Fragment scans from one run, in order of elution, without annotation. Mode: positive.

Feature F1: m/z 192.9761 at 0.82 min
m/z 129.0203(1.000) | 107.9600(0.680) | 151.9494(0.354) | 169.9600(0.346) | 128.0192(0.341) | 147.0307(0.261) | 111.0095(0.093) | 146.0296(0.091) | 152.0363(0.065) | 110.0088(0.038) | 101.0253(0.033) | 106.0040(0.018) | 125.9705(0.016) | 100.0247(0.015) | 170.0462(0.015) | 151.0351(0.015) | 119.0359(0.014) | 87.9933(0.013)

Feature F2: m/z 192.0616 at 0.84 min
m/z 128.0192(1.000) | 146.0296(0.229) | 110.0088(0.125) | 151.0350(0.057) | 100.0246(0.040) | 86.9928(0.020) | 118.0349(0.015) | 105.0033(0.015) | 82.0142(0.013)

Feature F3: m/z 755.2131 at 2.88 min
m/z 315.0493(1.000) | 477.1022(0.260) | 623.1592(0.187) | 163.0389(0.016)

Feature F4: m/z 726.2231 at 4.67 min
m/z 315.0491(1.000) | 477.1023(0.223) | 623.1601(0.172) | 726.2225(0.073) | 299.0540(0.010)

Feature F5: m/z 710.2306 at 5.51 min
m/z 299.0544(1.000) | 461.1069(0.235) | 607.1649(0.197) | 710.2294(0.095) | 402.0810(0.022)

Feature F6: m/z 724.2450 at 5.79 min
m/z 299.0545(1.000) | 461.1071(0.290) | 607.1643(0.171)

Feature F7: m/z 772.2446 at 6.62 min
m/z 299.0544(1.000) | 461.1071(0.289) | 607.1650(0.123)

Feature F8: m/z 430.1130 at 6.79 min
m/z 315.0488(1.000) | 96.9945(0.062) | 387.3836(0.039)

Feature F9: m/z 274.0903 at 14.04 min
m/z 139.1354(1.000) | 274.0895(0.337) | 96.0805(0.084)

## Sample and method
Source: Solanum
Acquired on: Q Exactive Plus
Preparation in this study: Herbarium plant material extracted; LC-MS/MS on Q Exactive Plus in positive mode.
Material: herbarium plant specimen
Method: positive mode, Q Exactive Plus
Project: RFA Herbarium Solanum samples 2018
